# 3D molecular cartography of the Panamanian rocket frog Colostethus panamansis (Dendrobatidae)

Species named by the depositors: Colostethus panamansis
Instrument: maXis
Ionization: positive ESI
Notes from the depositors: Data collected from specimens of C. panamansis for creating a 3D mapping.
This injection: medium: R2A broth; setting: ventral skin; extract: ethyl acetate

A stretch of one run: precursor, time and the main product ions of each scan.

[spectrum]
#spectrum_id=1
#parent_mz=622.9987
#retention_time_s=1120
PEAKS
  540.0056 (100)
  477.9891 (36)
  558.0150 (27)
  393.9695 (25)
  475.9935 (23)
  455.9856 (18)
  413.9756 (15)
  415.9720 (13)
  331.9521 (12)
  351.9590 (10)

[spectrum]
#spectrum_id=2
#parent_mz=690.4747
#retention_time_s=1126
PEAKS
  549.4860 (100)
  550.4964 (25)
  203.1018 (22)
  310.2395 (19)
  175.1046 (14)
  182.0779 (13)
  311.2636 (13)
  283.1243 (12)
  158.0840 (11)
  292.2231 (10)

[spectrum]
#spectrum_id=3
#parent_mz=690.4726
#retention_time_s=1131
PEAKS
  549.4878 (100)
  550.4906 (35)
  283.1319 (19)
  239.2399 (16)
  310.2351 (16)
  237.2253 (11)
  175.1083 (9)
  551.4978 (8)
  686.5327 (8)
  614.4053 (7)

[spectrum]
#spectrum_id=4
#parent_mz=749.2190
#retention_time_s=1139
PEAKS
  660.2750 (100)
  659.2703 (89)
  103.1255 (46)
  351.1605 (45)
  165.0555 (45)
  570.2687 (44)
  219.1237 (42)
  746.9734 (41)
  613.2634 (40)
  329.0696 (39)

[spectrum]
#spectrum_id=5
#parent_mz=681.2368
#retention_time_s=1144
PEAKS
  591.2769 (100)
  545.2740 (30)
  249.1225 (22)
  173.0781 (20)
  546.2743 (18)
  622.0298 (18)
  635.2704 (16)
  592.2744 (15)
  152.0735 (15)
  221.0815 (14)

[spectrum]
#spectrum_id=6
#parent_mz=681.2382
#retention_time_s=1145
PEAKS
  591.2807 (100)
  635.2643 (38)
  589.2671 (34)
  195.0977 (25)
  351.1797 (21)
  223.0942 (20)
  545.2729 (19)
  288.1503 (19)
  393.1960 (17)
  306.2091 (16)

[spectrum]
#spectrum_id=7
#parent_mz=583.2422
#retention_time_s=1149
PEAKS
  270.1377 (100)
  425.2204 (93)
  207.1719 (85)
  537.2607 (72)
  192.9783 (71)
  323.2274 (71)
  263.1533 (67)
  498.9722 (67)
  179.1097 (66)
  105.0359 (59)

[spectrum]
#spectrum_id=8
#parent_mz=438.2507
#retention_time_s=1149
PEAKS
  147.0896 (100)
  184.0598 (64)
  292.1906 (32)
  274.1801 (23)
  185.0632 (21)
  166.0520 (15)
  194.0793 (12)
  381.1444 (9)
  391.1747 (9)
  152.0682 (8)

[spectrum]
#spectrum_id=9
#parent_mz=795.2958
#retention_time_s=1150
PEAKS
  705.3454 (100)
  749.3138 (63)
  251.1263 (54)
  777.0985 (44)
  135.0845 (42)
  173.0719 (41)
  793.4208 (35)
  793.5293 (35)
  426.2712 (35)
  174.0909 (33)

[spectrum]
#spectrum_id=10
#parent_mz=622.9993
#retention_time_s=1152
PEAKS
  540.0063 (100)
  477.9901 (39)
  558.0184 (33)
  393.9698 (24)
  475.9922 (24)
  455.9863 (19)
  331.9523 (17)
  415.9710 (15)
  413.9768 (12)
  541.0091 (10)

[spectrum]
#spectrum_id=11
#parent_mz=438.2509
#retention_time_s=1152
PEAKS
  147.0916 (100)
  292.1889 (78)
  184.0570 (68)
  274.1817 (22)
  166.0460 (22)
  98.0602 (14)
  183.0848 (14)
  122.0597 (12)
  123.0429 (10)
  152.0645 (10)

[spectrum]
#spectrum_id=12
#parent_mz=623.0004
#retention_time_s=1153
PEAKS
  540.0053 (100)
  477.9911 (39)
  558.0161 (32)
  455.9856 (24)
  393.9686 (24)
  475.9927 (19)
  413.9732 (16)
  331.9537 (14)
  415.9735 (13)
  457.9826 (12)

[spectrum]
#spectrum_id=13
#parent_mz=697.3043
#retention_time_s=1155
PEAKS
  123.0456 (100)
  115.0779 (81)
  279.2070 (78)
  381.2812 (76)
  277.0792 (69)
  651.3391 (69)
  403.1577 (68)
  439.2235 (64)
  99.0426 (63)
  237.1113 (62)

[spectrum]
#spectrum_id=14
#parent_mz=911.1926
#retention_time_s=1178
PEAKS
  554.0128 (100)
  555.0203 (12)
  909.5814 (10)
  909.6581 (9)
  251.1290 (9)
  400.1585 (9)
  535.2607 (8)
  554.9888 (8)
  115.0782 (8)
  233.1908 (8)

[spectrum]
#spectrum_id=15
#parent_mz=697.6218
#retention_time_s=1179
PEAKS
  360.3239 (100)
  361.3233 (32)
  339.1718 (11)
  167.0308 (10)
  397.1545 (9)
  227.1270 (9)
  197.0822 (9)
  241.1131 (8)
  307.1534 (8)
  137.0431 (7)

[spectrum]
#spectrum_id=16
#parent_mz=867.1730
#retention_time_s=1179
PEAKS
  554.0076 (100)
  103.0739 (18)
  147.1005 (16)
  555.0007 (14)
  101.0509 (9)
  462.0276 (8)
  686.0774 (8)
  555.9949 (8)
  393.3191 (7)
  101.0941 (7)

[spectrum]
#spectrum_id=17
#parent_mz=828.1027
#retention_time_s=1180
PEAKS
  554.0068 (100)
  273.1259 (94)
  555.0165 (70)
  330.1924 (66)
  185.0765 (65)
  826.3538 (58)
  353.1591 (54)
  111.0466 (50)
  281.2431 (49)
  415.3080 (49)

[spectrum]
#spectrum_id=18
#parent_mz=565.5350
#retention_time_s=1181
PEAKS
  282.2776 (100)
  310.3098 (66)
  283.2821 (34)
  311.3150 (28)
  299.3020 (17)
  327.3362 (12)
  281.2932 (10)
  477.2113 (9)
  360.3237 (8)
  312.3127 (7)

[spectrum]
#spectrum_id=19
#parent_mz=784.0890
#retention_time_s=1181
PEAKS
  553.9988 (100)
  229.1004 (81)
  214.1231 (54)
  244.1296 (50)
  209.1233 (43)
  448.3380 (42)
  167.0482 (40)
  311.1592 (40)
  781.5390 (40)
  131.0728 (39)

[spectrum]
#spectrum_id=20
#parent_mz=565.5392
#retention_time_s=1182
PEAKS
  310.3112 (100)
  282.2776 (72)
  299.3024 (37)
  283.2840 (26)
  311.3080 (25)
  327.3348 (19)
  281.2903 (18)
  309.3253 (13)
  300.3111 (10)
  96.9256 (8)

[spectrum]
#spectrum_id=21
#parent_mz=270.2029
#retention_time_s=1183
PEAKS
  225.1590 (100)
  168.1005 (30)
  226.1451 (26)
  167.1201 (26)
  140.1051 (20)
  207.1468 (18)
  98.0611 (12)
  230.1379 (7)
  179.1167 (6)
  208.1540 (5)

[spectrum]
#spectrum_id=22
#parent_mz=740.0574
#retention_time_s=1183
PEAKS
  185.0757 (100)
  393.1801 (69)
  341.1650 (54)
  186.0780 (51)
  255.1564 (49)
  242.1381 (47)
  170.0853 (46)
  495.2136 (46)
  701.0074 (45)
  257.0358 (44)

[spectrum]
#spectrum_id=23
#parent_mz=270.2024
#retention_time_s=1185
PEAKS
  225.1579 (100)
  168.1014 (45)
  207.1497 (32)
  226.1402 (22)
  167.1122 (18)
  140.1078 (17)
  126.0896 (10)
  112.0801 (9)
  150.0896 (8)
  230.1277 (6)

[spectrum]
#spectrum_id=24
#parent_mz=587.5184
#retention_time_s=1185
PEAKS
  323.3033 (100)
  101.0778 (88)
  193.0890 (77)
  222.0347 (75)
  209.1853 (74)
  151.1293 (72)
  179.1421 (71)
  109.0741 (69)
  383.2139 (68)
  585.2798 (68)

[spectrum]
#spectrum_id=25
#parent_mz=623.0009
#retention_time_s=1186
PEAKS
  540.0051 (100)
  477.9889 (43)
  558.0168 (42)
  475.9934 (25)
  393.9706 (24)
  455.9880 (19)
  415.9688 (15)
  413.9816 (12)
  351.9603 (11)
  331.9549 (10)

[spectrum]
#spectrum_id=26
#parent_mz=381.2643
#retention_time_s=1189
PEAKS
  291.1678 (100)
  336.2327 (60)
  234.1129 (46)
  225.1599 (27)
  236.1215 (23)
  337.2269 (22)
  180.0975 (20)
  166.0860 (17)
  251.0486 (16)
  126.0927 (16)

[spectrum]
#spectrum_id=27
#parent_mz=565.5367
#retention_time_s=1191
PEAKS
  282.2787 (100)
  310.3084 (75)
  281.2973 (24)
  299.3017 (22)
  309.3248 (21)
  327.3370 (17)
  311.3169 (13)
  283.2794 (12)
  563.3661 (6)
  300.3081 (5)

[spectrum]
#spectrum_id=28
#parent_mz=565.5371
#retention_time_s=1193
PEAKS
  282.2775 (100)
  310.3121 (94)
  299.3050 (39)
  311.3152 (27)
  283.2835 (22)
  327.3384 (16)
  281.3018 (12)
  309.3264 (9)
  563.2814 (5)
  563.3868 (5)

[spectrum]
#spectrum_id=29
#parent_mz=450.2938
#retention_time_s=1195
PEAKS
  263.1582 (100)
  360.3279 (94)
  172.0845 (79)
  139.0819 (78)
  405.2834 (78)
  203.0324 (74)
  209.0812 (72)
  227.2133 (67)
  281.2227 (67)
  448.2997 (67)

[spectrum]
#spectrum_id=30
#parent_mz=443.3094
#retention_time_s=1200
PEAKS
  396.2449 (100)
  272.9721 (60)
  382.2266 (56)
  312.1823 (56)
  131.0075 (53)
  95.0910 (41)
  165.0840 (37)
  109.0988 (37)
  103.1258 (35)
  191.0642 (34)

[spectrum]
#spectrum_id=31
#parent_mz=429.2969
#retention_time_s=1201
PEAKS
  298.1624 (100)
  427.2945 (95)
  168.1132 (48)
  193.0816 (47)
  382.2307 (36)
  95.0902 (25)
  292.3094 (19)
  185.1218 (17)
  409.2797 (16)
  102.1245 (16)

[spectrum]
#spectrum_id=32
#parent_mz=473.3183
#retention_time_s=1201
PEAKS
  471.3275 (100)
  179.0779 (19)
  131.0031 (18)
  429.2809 (16)
  236.1251 (14)
  273.1396 (14)
  221.0752 (14)
  254.9563 (14)
  315.2023 (13)
  432.2131 (13)

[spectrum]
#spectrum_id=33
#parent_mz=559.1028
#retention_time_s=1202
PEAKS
  244.8407 (100)
  353.0436 (84)
  226.0405 (78)
  193.0831 (76)
  374.0952 (75)
  557.2874 (75)
  421.2198 (73)
  216.9315 (69)
  557.3701 (65)
  225.0608 (65)

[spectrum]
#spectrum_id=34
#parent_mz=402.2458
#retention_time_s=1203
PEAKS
  338.2670 (100)
  339.2654 (30)
  149.0259 (29)
  400.3179 (26)
  166.0524 (25)
  262.2485 (18)
  292.2679 (12)
  399.3068 (11)
  343.2202 (10)
  263.2607 (7)

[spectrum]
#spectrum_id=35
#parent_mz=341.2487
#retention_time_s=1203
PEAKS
  294.1761 (100)
  339.1977 (68)
  165.1337 (61)
  171.1276 (58)
  185.0849 (54)
  281.1432 (52)
  139.0721 (52)
  207.0959 (51)
  297.3457 (50)
  266.1582 (49)

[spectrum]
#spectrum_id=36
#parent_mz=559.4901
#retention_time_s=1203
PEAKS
  382.2411 (100)
  356.0696 (80)
  251.0247 (68)
  226.9520 (62)
  501.4008 (59)
  515.3093 (57)
  221.1135 (55)
  131.0093 (55)
  446.2331 (48)
  119.0869 (46)

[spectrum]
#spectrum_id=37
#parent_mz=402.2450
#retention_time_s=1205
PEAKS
  338.2690 (100)
  292.2643 (21)
  400.3096 (20)
  399.3069 (20)
  339.2717 (19)
  149.0267 (14)
  102.0552 (12)
  166.0625 (12)
  275.1501 (11)
  109.1004 (9)

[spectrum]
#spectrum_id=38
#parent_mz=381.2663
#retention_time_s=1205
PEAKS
  336.2279 (100)
  291.1697 (55)
  337.2273 (40)
  112.0744 (35)
  234.1124 (34)
  279.1737 (27)
  225.1609 (20)
  235.1181 (18)
  325.1322 (14)
  235.1474 (14)

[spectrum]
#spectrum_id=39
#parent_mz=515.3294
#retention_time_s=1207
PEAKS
  446.2251 (100)
  251.0311 (83)
  382.2343 (70)
  437.2128 (55)
  272.9700 (51)
  191.0252 (49)
  251.0080 (45)
  241.0083 (40)
  383.2426 (38)
  206.0902 (37)

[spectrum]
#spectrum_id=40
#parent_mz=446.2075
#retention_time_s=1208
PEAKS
  382.2305 (100)
  338.2409 (43)
  443.3308 (41)
  444.3384 (26)
  204.9846 (25)
  383.2365 (20)
  117.9858 (20)
  251.0270 (14)
  387.2017 (13)
  431.2068 (13)

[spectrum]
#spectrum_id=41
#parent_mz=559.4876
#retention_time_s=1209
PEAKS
  226.9486 (100)
  158.9643 (54)
  216.9206 (52)
  218.9177 (38)
  204.9869 (24)
  382.2284 (23)
  251.0278 (20)
  217.0446 (19)
  515.3302 (18)
  555.3853 (15)

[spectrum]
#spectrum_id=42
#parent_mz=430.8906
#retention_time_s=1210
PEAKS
  226.9492 (100)
  158.9630 (60)
  429.3227 (43)
  428.2986 (20)
  159.9707 (14)
  364.1812 (11)
  429.2461 (10)
  248.1659 (9)
  245.0690 (7)
  363.1867 (7)

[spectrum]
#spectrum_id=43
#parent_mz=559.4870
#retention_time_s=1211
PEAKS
  226.9527 (100)
  216.9245 (68)
  218.9219 (39)
  158.9639 (27)
  204.9843 (18)
  382.2311 (16)
  457.2370 (13)
  131.0071 (13)
  515.3265 (13)
  557.4982 (13)

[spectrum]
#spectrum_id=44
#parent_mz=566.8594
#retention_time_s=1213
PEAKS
  226.9513 (100)
  158.9650 (47)
  282.2778 (43)
  310.3095 (42)
  299.3046 (17)
  311.3070 (12)
  327.3358 (11)
  309.3253 (9)
  283.2852 (7)
  227.9496 (5)

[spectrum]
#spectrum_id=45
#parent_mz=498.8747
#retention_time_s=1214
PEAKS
  158.9648 (100)
  226.9500 (97)
  97.0694 (8)
  253.1475 (7)
  452.2572 (7)
  282.2782 (6)
  227.9547 (6)
  141.1013 (6)
  160.0463 (5)
  451.2569 (5)

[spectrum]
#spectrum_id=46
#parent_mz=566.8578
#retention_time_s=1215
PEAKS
  226.9519 (100)
  158.9638 (45)
  310.3118 (34)
  282.2756 (29)
  311.3132 (7)
  227.9525 (5)
  328.3364 (5)
  309.3220 (5)

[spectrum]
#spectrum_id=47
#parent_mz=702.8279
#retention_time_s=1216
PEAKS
  226.9513 (100)
  362.9235 (17)
  158.9651 (13)
  294.9315 (5)
  699.4798 (4)

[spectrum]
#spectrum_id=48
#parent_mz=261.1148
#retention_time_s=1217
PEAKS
  138.0965 (100)
  219.1452 (89)
  206.1187 (82)
  137.0629 (75)
  129.0683 (68)

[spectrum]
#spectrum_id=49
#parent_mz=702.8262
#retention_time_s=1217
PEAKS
  226.9505 (100)
  158.9633 (26)
  362.9242 (12)
  430.9060 (7)

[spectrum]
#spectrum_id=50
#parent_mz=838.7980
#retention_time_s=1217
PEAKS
  226.9510 (100)
  362.9257 (38)
  430.9111 (31)
  294.9367 (8)
  158.9629 (7)
  431.9204 (7)
  446.2286 (6)
  498.9062 (6)
  566.8708 (4)
  352.8952 (4)

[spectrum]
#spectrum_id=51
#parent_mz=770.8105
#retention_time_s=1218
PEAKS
  226.9502 (100)
  362.9257 (26)
  158.9630 (15)
  430.9105 (9)
  294.9350 (8)

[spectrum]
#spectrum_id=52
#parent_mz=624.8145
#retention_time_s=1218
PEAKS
  622.0287 (100)
  226.9511 (40)
  623.0303 (18)
  216.9218 (17)
  158.9631 (13)
  540.0040 (13)
  413.9767 (6)
  477.9911 (6)
  558.0159 (6)
  393.9679 (5)

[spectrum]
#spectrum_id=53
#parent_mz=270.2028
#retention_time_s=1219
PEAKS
  225.1592 (100)
  168.1013 (43)
  167.1185 (27)
  140.1050 (24)
  226.1592 (17)
  207.1489 (17)
  126.0913 (9)
  224.1266 (7)
  230.1374 (7)
  98.0564 (6)

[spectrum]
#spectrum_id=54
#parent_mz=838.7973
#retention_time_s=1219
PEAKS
  226.9500 (100)
  430.9133 (46)
  362.9238 (45)
  158.9630 (14)
  294.9420 (10)
  566.8840 (5)
  498.8975 (5)

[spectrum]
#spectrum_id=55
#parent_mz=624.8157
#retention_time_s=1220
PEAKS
  622.0295 (100)
  226.9516 (21)
  623.0319 (17)
  540.0047 (16)
  216.9243 (16)
  158.9646 (8)
  477.9832 (5)
  218.9173 (4)

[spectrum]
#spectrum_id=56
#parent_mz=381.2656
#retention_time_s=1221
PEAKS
  336.2277 (100)
  291.1711 (64)
  234.1118 (43)
  337.2281 (18)
  279.1696 (18)
  236.1265 (14)
  225.1597 (14)
  178.0847 (13)
  180.1005 (13)
  126.0911 (11)

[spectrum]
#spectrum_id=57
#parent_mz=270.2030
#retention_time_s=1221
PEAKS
  225.1589 (100)
  207.1471 (20)
  168.0996 (18)
  140.1081 (17)
  226.1541 (13)
  167.1159 (9)
  112.0752 (9)
  230.1376 (8)
  224.1259 (7)
  150.0906 (6)

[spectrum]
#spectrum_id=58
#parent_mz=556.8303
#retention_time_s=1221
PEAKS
  216.9216 (100)
  226.9514 (82)
  158.9637 (52)
  218.9240 (17)
  353.1741 (10)
  200.9541 (10)
  404.2712 (9)
  216.8932 (9)
  555.2720 (9)
  177.1233 (8)

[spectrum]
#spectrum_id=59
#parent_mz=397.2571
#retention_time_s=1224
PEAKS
  336.2257 (100)
  291.1682 (72)
  337.2282 (31)
  292.1691 (20)
  234.1118 (20)
  334.2218 (10)
  212.1470 (9)
  180.0997 (9)
  235.1158 (8)
  112.0772 (8)

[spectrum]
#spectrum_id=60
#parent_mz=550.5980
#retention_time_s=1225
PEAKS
  427.2494 (100)
  140.0683 (91)
  218.9178 (67)
  428.2456 (57)
  192.9769 (40)
  229.1433 (37)
  443.3330 (35)
  296.2599 (33)
  282.3016 (33)
  272.0599 (30)

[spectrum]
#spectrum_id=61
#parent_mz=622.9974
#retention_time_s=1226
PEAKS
  540.0057 (100)
  477.9863 (56)
  558.0211 (37)
  475.9923 (36)
  455.9840 (24)
  393.9716 (24)
  289.9438 (19)
  415.9742 (19)
  413.9753 (16)
  331.9572 (14)

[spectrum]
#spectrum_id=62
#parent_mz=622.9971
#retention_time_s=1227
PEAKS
  540.0061 (100)
  558.0148 (31)
  477.9878 (28)
  393.9716 (25)
  475.9937 (22)
  455.9867 (21)
  541.0053 (20)
  331.9528 (19)
  415.9721 (16)
  413.9758 (14)

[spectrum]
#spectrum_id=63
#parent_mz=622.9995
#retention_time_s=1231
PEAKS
  540.0066 (100)
  558.0168 (41)
  477.9899 (36)
  475.9914 (34)
  393.9720 (23)
  455.9866 (17)
  541.0082 (16)
  415.9748 (15)
  413.9784 (14)
  331.9575 (13)

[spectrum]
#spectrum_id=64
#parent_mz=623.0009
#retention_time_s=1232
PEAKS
  540.0059 (100)
  477.9896 (46)
  558.0172 (43)
  475.9890 (27)
  393.9709 (25)
  413.9759 (16)
  455.9889 (15)
  351.9594 (15)
  541.0099 (13)
  415.9716 (12)

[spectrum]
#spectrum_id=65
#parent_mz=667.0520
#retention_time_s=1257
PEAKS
  622.0287 (100)
  540.0107 (15)
  623.0337 (15)
  558.0076 (6)
  307.9280 (4)

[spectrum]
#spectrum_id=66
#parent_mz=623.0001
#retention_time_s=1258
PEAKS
  540.0057 (100)
  477.9886 (38)
  558.0175 (30)
  393.9706 (21)
  475.9924 (21)
  455.9859 (17)
  541.0064 (13)
  413.9762 (13)
  415.9729 (13)
  331.9523 (11)
